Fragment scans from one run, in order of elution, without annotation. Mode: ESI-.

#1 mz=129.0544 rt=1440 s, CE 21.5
DOMINANT, above 50% of base peak: 85.028 | MAJOR, 20-50%: 67.058 95.929

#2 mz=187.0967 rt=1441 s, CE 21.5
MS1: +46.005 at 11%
DOMINANT, above 50% of base peak: 187.097 | MAJOR, 20-50%: 125.096 158.892 159.893 | MINOR, 5-20%: 142.897 143.898 | TRACE, below 5%: 85.872 99.925 126.099 151.942

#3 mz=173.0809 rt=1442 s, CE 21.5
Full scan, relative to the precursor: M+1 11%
DOMINANT, above 50% of base peak: 111.080 173.081 | MAJOR, 20-50%: 71.032 | MINOR, 5-20%: 54.011 129.878

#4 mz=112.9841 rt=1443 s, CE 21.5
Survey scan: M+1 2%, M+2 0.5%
DOMINANT, above 50% of base peak: 68.994 | MINOR, 5-20%: 112.984

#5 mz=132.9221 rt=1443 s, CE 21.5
DOMINANT, above 50% of base peak: 115.919 | MAJOR, 20-50%: 132.922 | MINOR, 5-20%: 100.932 | TRACE, below 5%: 116.919

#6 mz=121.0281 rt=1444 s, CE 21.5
DOMINANT, above 50% of base peak: 121.028 | MAJOR, 20-50%: 70.831 | TRACE, below 5%: 72.162 98.725 100.760 107.973

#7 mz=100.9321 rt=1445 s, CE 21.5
DOMINANT, above 50% of base peak: 100.932 | TRACE, below 5%: 61.958

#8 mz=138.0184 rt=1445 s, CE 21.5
DOMINANT, above 50% of base peak: 138.018 | MINOR, 5-20%: 71.208 71.212 108.020 | TRACE, below 5%: 63.834 79.187 104.447 128.319

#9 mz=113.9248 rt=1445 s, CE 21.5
DOMINANT, above 50% of base peak: 68.994 69.998 113.925 | MINOR, 5-20%: 69.944 69.949 97.930 | TRACE, below 5%: 59.049

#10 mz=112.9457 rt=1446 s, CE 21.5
DOMINANT, above 50% of base peak: 68.994

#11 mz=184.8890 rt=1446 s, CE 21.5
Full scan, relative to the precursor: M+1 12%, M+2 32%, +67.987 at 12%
DOMINANT, above 50% of base peak: 140.899 156.894 | MAJOR, 20-50%: 141.091 184.889 | MINOR, 5-20%: 86.064

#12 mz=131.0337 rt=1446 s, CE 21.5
DOMINANT, above 50% of base peak: 87.044 113.925 | MAJOR, 20-50%: 99.924 131.033 | MINOR, 5-20%: 120.013

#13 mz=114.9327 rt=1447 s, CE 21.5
DOMINANT, above 50% of base peak: 114.933 | MAJOR, 20-50%: 68.994 99.924 | MINOR, 5-20%: 97.930 | TRACE, below 5%: 59.049

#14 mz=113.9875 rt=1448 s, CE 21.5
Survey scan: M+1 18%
DOMINANT, above 50% of base peak: 68.994 69.998 | MAJOR, 20-50%: 70.089 | MINOR, 5-20%: 97.930 113.987 | TRACE, below 5%: 57.033

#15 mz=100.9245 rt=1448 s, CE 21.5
DOMINANT, above 50% of base peak: 100.925 | TRACE, below 5%: 68.945 92.892

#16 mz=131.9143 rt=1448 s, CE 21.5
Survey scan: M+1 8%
DOMINANT, above 50% of base peak: 115.919 | MINOR, 5-20%: 71.062 99.924 100.932

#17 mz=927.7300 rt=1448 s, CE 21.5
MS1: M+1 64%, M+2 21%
DOMINANT, above 50% of base peak: 927.728 | MINOR, 5-20%: 103.084 513.356 587.397 605.406 | TRACE, below 5%: 103.078 247.237 330.979 339.327 430.280 531.370 543.527 551.044 553.648

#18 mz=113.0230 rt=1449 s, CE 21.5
DOMINANT, above 50% of base peak: 68.994

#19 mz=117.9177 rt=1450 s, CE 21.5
DOMINANT, above 50% of base peak: 99.924 | MAJOR, 20-50%: 117.918 | MINOR, 5-20%: 100.924 | TRACE, below 5%: 101.923

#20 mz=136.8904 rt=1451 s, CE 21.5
DOMINANT, above 50% of base peak: 136.890 | MINOR, 5-20%: 93.033 93.044

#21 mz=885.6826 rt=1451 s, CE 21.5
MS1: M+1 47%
DOMINANT, above 50% of base peak: 71.209 71.213 | MAJOR, 20-50%: 63.787 81.753 85.456 133.651 167.407 174.329 293.005 | MINOR, 5-20%: 66.185

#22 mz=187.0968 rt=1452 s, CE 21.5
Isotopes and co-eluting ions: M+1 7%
DOMINANT, above 50% of base peak: 187.097 | MAJOR, 20-50%: 125.096 143.898 158.892 159.893 | MINOR, 5-20%: 142.897 | TRACE, below 5%: 99.925 125.060

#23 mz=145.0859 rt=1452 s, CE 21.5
DOMINANT, above 50% of base peak: 115.919 | MAJOR, 20-50%: 100.932 | MINOR, 5-20%: 116.919 | TRACE, below 5%: 83.049 99.924 101.059 101.932 116.927 145.085

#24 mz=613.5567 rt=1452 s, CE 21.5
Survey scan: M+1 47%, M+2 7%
DOMINANT, above 50% of base peak: 613.556 | MINOR, 5-20%: 569.568 | TRACE, below 5%: 274.258 456.047 461.863

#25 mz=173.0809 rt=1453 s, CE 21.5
DOMINANT, above 50% of base peak: 111.080 173.081 | MINOR, 5-20%: 59.012 116.927 129.878 156.893

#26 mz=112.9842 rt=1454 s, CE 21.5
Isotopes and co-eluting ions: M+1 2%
DOMINANT, above 50% of base peak: 68.994 | MINOR, 5-20%: 112.984

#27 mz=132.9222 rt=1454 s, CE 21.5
DOMINANT, above 50% of base peak: 115.919 | MAJOR, 20-50%: 132.922 | MINOR, 5-20%: 100.932 | TRACE, below 5%: 70.905 116.919

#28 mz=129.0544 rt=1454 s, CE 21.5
DOMINANT, above 50% of base peak: 71.011 | MAJOR, 20-50%: 81.047 85.028 86.937 129.055 | MINOR, 5-20%: 64.011 105.899

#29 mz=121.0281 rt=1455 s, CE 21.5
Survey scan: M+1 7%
DOMINANT, above 50% of base peak: 121.028 | MAJOR, 20-50%: 70.410 | TRACE, below 5%: 72.696 75.318 86.799 88.232 93.136 96.106 99.653

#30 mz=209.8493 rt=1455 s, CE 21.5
DOMINANT, above 50% of base peak: 177.859 | MAJOR, 20-50%: 178.857 209.849 | MINOR, 5-20%: 78.066 163.149 175.877

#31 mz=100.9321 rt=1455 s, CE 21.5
DOMINANT, above 50% of base peak: 100.932 | MAJOR, 20-50%: 99.924 100.925 100.944

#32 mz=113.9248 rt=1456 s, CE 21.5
DOMINANT, above 50% of base peak: 68.994 69.998 | MAJOR, 20-50%: 113.925 | MINOR, 5-20%: 97.930

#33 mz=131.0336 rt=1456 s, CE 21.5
DOMINANT, above 50% of base peak: 87.044 99.924 113.925 131.033 | MAJOR, 20-50%: 50.982 64.926 85.064 114.054

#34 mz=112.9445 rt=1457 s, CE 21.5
DOMINANT, above 50% of base peak: 68.994

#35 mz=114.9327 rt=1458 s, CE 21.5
DOMINANT, above 50% of base peak: 68.994 99.924 114.933 | MINOR, 5-20%: 97.930 | TRACE, below 5%: 58.974

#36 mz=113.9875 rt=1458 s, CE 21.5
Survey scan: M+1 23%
DOMINANT, above 50% of base peak: 68.994 69.998 | MINOR, 5-20%: 97.930 113.988

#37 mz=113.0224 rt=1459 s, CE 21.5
DOMINANT, above 50% of base peak: 68.994

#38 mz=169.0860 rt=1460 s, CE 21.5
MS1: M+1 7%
DOMINANT, above 50% of base peak: 125.096 | MAJOR, 20-50%: 70.896 169.086 | MINOR, 5-20%: 85.112

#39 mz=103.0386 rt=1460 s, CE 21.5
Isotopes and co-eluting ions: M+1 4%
DOMINANT, above 50% of base peak: 57.033 | MAJOR, 20-50%: 103.039 | MINOR, 5-20%: 59.049 61.959

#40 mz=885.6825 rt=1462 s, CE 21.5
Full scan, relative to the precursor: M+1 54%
DOMINANT, above 50% of base peak: 83.969 166.823 248.276 249.907 283.264 570.004 692.532

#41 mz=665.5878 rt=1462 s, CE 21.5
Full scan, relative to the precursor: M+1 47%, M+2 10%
DOMINANT, above 50% of base peak: 665.587 | MINOR, 5-20%: 73.956 621.596 | TRACE, below 5%: 73.952 75.909 179.090 202.243 261.055 497.725 634.328

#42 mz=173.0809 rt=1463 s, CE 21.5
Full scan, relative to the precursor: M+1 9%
DOMINANT, above 50% of base peak: 173.081 | MAJOR, 20-50%: 111.080 | MINOR, 5-20%: 65.055 80.930 112.083 116.928 119.031 120.120 125.036 145.035 155.109

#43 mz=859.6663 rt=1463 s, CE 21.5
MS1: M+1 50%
DOMINANT, above 50% of base peak: 219.257 | MAJOR, 20-50%: 114.979 133.962 236.960

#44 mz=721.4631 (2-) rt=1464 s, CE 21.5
DOMINANT, above 50% of base peak: 277.217 279.233 | MAJOR, 20-50%: 413.210 415.225 | MINOR, 5-20%: 152.995 280.236 414.209 590.349 590.848 721.460 1163.684 1164.706 1165.698 | TRACE, below 5%: 278.220

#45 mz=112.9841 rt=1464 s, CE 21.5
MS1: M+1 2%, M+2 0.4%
DOMINANT, above 50% of base peak: 68.994 | MINOR, 5-20%: 112.984

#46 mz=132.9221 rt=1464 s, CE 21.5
DOMINANT, above 50% of base peak: 115.919 | MINOR, 5-20%: 100.932 132.922 | TRACE, below 5%: 116.920

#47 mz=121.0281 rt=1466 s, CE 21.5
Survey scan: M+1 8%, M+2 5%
DOMINANT, above 50% of base peak: 121.028 | MINOR, 5-20%: 71.209 | TRACE, below 5%: 60.840 63.222 91.965

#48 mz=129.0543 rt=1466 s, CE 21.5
DOMINANT, above 50% of base peak: 70.666 70.670 85.028 | MAJOR, 20-50%: 55.653 57.127 57.638 93.068 103.696

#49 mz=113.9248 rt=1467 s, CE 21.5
DOMINANT, above 50% of base peak: 68.994 69.998 | MAJOR, 20-50%: 113.925 | TRACE, below 5%: 59.048 97.930

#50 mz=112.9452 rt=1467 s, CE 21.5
DOMINANT, above 50% of base peak: 68.994

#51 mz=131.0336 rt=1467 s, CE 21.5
DOMINANT, above 50% of base peak: 71.063 113.925 | MAJOR, 20-50%: 85.064 87.043 99.924 131.034 | MINOR, 5-20%: 99.967

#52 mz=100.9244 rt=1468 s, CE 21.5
DOMINANT, above 50% of base peak: 100.924 | MAJOR, 20-50%: 70.001 70.006 | TRACE, below 5%: 70.090

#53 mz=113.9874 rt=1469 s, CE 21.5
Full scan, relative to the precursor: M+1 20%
DOMINANT, above 50% of base peak: 68.994 69.998 | MAJOR, 20-50%: 113.987 | MINOR, 5-20%: 97.930 | TRACE, below 5%: 57.033 59.049

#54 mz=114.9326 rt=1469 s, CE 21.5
DOMINANT, above 50% of base peak: 68.994 114.933 | MAJOR, 20-50%: 99.924 | MINOR, 5-20%: 97.930 | TRACE, below 5%: 71.049

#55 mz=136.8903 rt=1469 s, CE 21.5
DOMINANT, above 50% of base peak: 136.890 | MINOR, 5-20%: 93.033 93.044

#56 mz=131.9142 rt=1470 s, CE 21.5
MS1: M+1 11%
DOMINANT, above 50% of base peak: 115.919 | MINOR, 5-20%: 99.924 | TRACE, below 5%: 100.932 110.912

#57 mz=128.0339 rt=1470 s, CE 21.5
DOMINANT, above 50% of base peak: 70.402 128.034 | MAJOR, 20-50%: 70.398 | MINOR, 5-20%: 51.435 52.992 55.669 85.028 92.610

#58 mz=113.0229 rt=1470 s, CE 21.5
DOMINANT, above 50% of base peak: 68.994

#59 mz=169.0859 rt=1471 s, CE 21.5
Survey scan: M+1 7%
DOMINANT, above 50% of base peak: 69.948 125.096 | MAJOR, 20-50%: 169.086 | MINOR, 5-20%: 69.944

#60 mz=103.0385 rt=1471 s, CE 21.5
DOMINANT, above 50% of base peak: 57.033 | MAJOR, 20-50%: 59.049 103.038 | MINOR, 5-20%: 57.061 100.924

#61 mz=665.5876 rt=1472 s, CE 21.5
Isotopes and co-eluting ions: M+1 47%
DOMINANT, above 50% of base peak: 665.587 | MINOR, 5-20%: 73.956 621.597 | TRACE, below 5%: 73.952

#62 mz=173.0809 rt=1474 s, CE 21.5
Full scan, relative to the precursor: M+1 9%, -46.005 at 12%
DOMINANT, above 50% of base peak: 111.080 173.081 | MINOR, 5-20%: 59.012 116.927 129.878 | TRACE, below 5%: 145.036

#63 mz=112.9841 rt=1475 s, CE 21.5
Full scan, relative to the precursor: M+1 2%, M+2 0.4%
DOMINANT, above 50% of base peak: 68.994 | MINOR, 5-20%: 112.984

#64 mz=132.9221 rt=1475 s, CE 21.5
DOMINANT, above 50% of base peak: 115.919 | MAJOR, 20-50%: 132.922 | MINOR, 5-20%: 100.932 | TRACE, below 5%: 70.904 116.919

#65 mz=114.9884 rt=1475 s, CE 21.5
DOMINANT, above 50% of base peak: 68.984 68.989 68.994 99.924 | MINOR, 5-20%: 68.991 97.930 | TRACE, below 5%: 74.938 114.988

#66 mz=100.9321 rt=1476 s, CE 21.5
DOMINANT, above 50% of base peak: 100.932 | TRACE, below 5%: 92.870

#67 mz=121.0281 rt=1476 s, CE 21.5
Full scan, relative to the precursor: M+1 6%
DOMINANT, above 50% of base peak: 121.028 | TRACE, below 5%: 79.032 83.959

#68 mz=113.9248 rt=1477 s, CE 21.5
DOMINANT, above 50% of base peak: 68.994 69.998 113.925 | MINOR, 5-20%: 97.930 | TRACE, below 5%: 59.049

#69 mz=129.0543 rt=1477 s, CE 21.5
DOMINANT, above 50% of base peak: 85.028 99.924 106.883

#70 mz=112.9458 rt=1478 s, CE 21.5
DOMINANT, above 50% of base peak: 68.994

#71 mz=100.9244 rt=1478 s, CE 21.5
DOMINANT, above 50% of base peak: 100.932 | MAJOR, 20-50%: 99.924 100.924 100.944

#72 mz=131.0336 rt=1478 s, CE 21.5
DOMINANT, above 50% of base peak: 87.044 99.924 113.925 | MAJOR, 20-50%: 85.064 131.033 | MINOR, 5-20%: 64.034 100.000

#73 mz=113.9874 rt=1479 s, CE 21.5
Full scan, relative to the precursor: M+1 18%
DOMINANT, above 50% of base peak: 68.994 69.998 | MAJOR, 20-50%: 70.024 | MINOR, 5-20%: 97.930 113.987 | TRACE, below 5%: 59.049

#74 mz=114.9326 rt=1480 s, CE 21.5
DOMINANT, above 50% of base peak: 68.994 114.933 | MAJOR, 20-50%: 99.924 | MINOR, 5-20%: 97.930 | TRACE, below 5%: 66.067 82.952

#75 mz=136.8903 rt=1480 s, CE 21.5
DOMINANT, above 50% of base peak: 136.890 | MINOR, 5-20%: 93.033 93.044 | TRACE, below 5%: 66.029

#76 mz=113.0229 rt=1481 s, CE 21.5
DOMINANT, above 50% of base peak: 68.994

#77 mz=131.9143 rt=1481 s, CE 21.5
DOMINANT, above 50% of base peak: 115.919 | MINOR, 5-20%: 99.924 100.932

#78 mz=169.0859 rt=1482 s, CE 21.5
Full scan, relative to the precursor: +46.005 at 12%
DOMINANT, above 50% of base peak: 125.096 | MAJOR, 20-50%: 169.086 | MINOR, 5-20%: 71.049

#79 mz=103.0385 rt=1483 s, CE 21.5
DOMINANT, above 50% of base peak: 57.033 70.998 | MAJOR, 20-50%: 59.049 103.039 | MINOR, 5-20%: 81.097

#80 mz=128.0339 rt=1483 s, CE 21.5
DOMINANT, above 50% of base peak: 128.034 | MAJOR, 20-50%: 71.209 71.212 | MINOR, 5-20%: 53.667 66.298 69.415 95.511 117.017

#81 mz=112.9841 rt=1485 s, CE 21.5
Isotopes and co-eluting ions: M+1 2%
DOMINANT, above 50% of base peak: 68.994 | MINOR, 5-20%: 112.984

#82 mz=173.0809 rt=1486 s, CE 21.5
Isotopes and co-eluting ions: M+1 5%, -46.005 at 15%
DOMINANT, above 50% of base peak: 111.080 173.081 | MINOR, 5-20%: 99.924 128.829 129.878

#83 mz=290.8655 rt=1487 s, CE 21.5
DOMINANT, above 50% of base peak: 258.876 | MINOR, 5-20%: 164.888 233.892 245.978 258.850 | TRACE, below 5%: 94.021 242.287

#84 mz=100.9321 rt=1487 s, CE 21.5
DOMINANT, above 50% of base peak: 100.932 | MAJOR, 20-50%: 99.924 100.924 100.944

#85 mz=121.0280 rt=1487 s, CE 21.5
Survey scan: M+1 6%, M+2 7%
DOMINANT, above 50% of base peak: 121.028 | TRACE, below 5%: 94.029 111.077

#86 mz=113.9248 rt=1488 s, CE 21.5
DOMINANT, above 50% of base peak: 68.994 69.998 113.925 | MINOR, 5-20%: 97.930

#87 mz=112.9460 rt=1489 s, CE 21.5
DOMINANT, above 50% of base peak: 68.994

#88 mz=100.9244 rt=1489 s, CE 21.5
DOMINANT, above 50% of base peak: 100.932 | MAJOR, 20-50%: 99.924 100.924 100.944

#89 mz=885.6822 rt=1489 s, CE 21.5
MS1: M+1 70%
DOMINANT, above 50% of base peak: 70.002 | MAJOR, 20-50%: 70.007 | MINOR, 5-20%: 117.056 157.886 194.808 392.883 630.176

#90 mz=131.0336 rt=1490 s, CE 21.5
DOMINANT, above 50% of base peak: 87.044 113.925 | MAJOR, 20-50%: 99.924 131.034

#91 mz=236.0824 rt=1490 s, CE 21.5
DOMINANT, above 50% of base peak: 176.025 178.040 | MAJOR, 20-50%: 91.930 103.919 203.941 204.940 236.082 | MINOR, 5-20%: 146.938

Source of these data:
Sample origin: Solanum lycopersicum
Mass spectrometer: Thermo Q Exactive Plus Orbitrap
Method: C30 reversed phase, negative mode
Treatment: control (no waterlogging)
Extract: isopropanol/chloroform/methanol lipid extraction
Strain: Moneymaker
Material: roots
This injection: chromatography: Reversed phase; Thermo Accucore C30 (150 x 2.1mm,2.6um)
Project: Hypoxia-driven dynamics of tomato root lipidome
